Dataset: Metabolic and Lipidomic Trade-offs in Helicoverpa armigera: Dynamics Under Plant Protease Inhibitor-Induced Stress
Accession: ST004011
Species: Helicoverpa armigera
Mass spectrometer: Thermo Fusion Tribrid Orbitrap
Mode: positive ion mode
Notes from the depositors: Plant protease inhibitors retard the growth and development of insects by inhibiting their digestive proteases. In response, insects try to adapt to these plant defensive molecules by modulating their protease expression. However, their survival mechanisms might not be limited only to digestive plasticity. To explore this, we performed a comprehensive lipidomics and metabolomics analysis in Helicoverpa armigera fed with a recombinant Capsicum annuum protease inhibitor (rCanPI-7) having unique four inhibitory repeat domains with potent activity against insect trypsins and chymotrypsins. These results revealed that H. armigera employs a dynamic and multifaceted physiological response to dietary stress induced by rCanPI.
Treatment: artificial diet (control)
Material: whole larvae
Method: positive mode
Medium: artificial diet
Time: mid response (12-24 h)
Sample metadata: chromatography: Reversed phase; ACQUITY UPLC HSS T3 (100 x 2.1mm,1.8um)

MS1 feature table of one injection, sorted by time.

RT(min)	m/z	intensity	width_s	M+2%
0.85	309.2040	2.5e5	18	-
0.85	334.2929	1.7e5	11	-
0.85	606.2768	1.7e5	14	-
0.85	441.2220	1.4e5	14	-
0.85	397.1961	1.3e5	16	-
0.85	462.3396	1.2e5	11	-
0.85	285.1077	1.1e5	11	-
0.85	308.2200	1.1e5	13	-
0.85	508.2637	9.7e4	13	-
0.85	390.1999	9.0e4	11	-
0.85	387.2117	8.4e4	14	-
0.85	426.1491	8.1e4	7	-
0.85	407.1570	7.8e4	11	-
0.85	496.3237	7.5e4	7	-
0.85	307.1883	6.7e4	16	-
0.85	456.3290	5.9e4	13	-
0.85	320.2774	5.5e4	7	-
0.85	397.2670	5.2e4	16	-
0.85	411.1756	5.0e4	18	-
0.85	424.2670	4.8e4	13	-
0.85	357.1649	4.4e4	11	-
0.85	459.1961	4.3e4	11	-
0.88	367.1856	1.2e6	15	-
0.88	550.3105	1.1e6	11	-
0.88	348.2721	8.5e5	11	-
0.88	365.1700	6.3e5	11	9
0.88	311.2195	3.9e5	20	-
0.88	405.2721	3.4e5	20	-
0.88	481.2643	3.0e5	13	-
0.88	592.2977	2.9e5	9	-
0.88	588.2663	2.7e5	11	-
0.88	399.2828	2.4e5	11	-
0.88	291.1935	2.3e5	18	-
0.88	465.2907	1.6e5	11	-
0.88	297.1442	1.5e5	11	-
0.88	392.1652	1.4e5	9	-
0.88	552.2669	1.4e5	13	-
0.88	408.1615	1.3e5	11	-
0.88	268.2228	1.2e5	7	-
0.88	344.2407	1.2e5	11	-
0.88	269.0790	1.1e5	9	-
0.88	474.2586	1.1e5	11	-
0.88	398.2874	1.1e5	9	-
0.88	312.2488	1.0e5	11	-
0.88	466.1726	9.8e4	9	-
0.88	444.2829	9.1e4	11	-
0.88	461.2385	8.8e4	13	-
0.88	401.1549	8.5e4	11	-
0.88	392.2158	8.2e4	13	-
0.88	449.1460	7.9e4	7	-
0.88	429.2145	7.7e4	7	-
0.88	391.1833	7.6e4	15	-
0.88	323.1597	7.1e4	15	-
0.88	309.0938	7.1e4	7	-
0.88	267.1936	6.9e4	16	-
0.88	463.2744	6.6e4	16	-
0.88	516.2665	6.2e4	13	-
0.88	358.2564	5.9e4	13	-
0.88	262.1783	5.4e4	7	-
0.88	490.2534	5.4e4	13	-
0.88	325.1988	5.3e4	16	-
0.88	399.2117	5.1e4	15	-
0.88	309.1441	5.1e4	11	-
0.88	574.2487	4.8e4	9	-
0.88	347.2404	4.7e4	11	-
0.88	465.1402	4.5e4	18	-
0.88	385.3399	4.3e4	13	-
0.91	554.3419	1.1e6	11	-
0.91	293.2090	6.2e5	23	-
0.91	458.3446	4.4e5	9	-
0.91	295.1286	3.8e5	11	-
0.91	371.2168	3.7e5	11	-
0.91	532.3001	3.0e5	9	-
0.91	320.2157	2.7e5	22	-
0.91	292.0908	2.4e5	9	-
0.91	288.2514	2.3e5	9	-
0.91	329.2301	1.7e5	15	-
0.91	395.1805	1.3e5	16	-
0.91	349.1961	1.2e5	13	-
0.91	333.2613	1.2e5	11	-
0.91	513.2429	1.1e5	15	-
0.91	576.3239	9.3e4	9	-
0.91	363.2981	9.0e4	15	-
0.91	512.2953	8.9e4	13	-
0.91	363.1544	8.3e4	15	-
0.91	402.2825	7.9e4	13	-
0.91	572.2919	7.7e4	13	-
0.91	307.1284	6.6e4	13	-
0.91	516.3048	6.3e4	9	-
0.91	327.1546	6.2e4	13	-
0.91	518.2721	5.9e4	9	-
0.91	369.2223	5.9e4	16	-
0.91	283.1885	5.3e4	15	-
0.91	455.2012	5.2e4	16	-
0.91	575.3117	5.0e4	15	-
0.94	463.2539	7.5e5	9	5
0.94	297.2403	6.3e5	11	-
0.94	401.2983	4.7e5	9	-
0.94	578.2462	3.1e5	7	-
0.94	267.1207	3.0e5	16	-
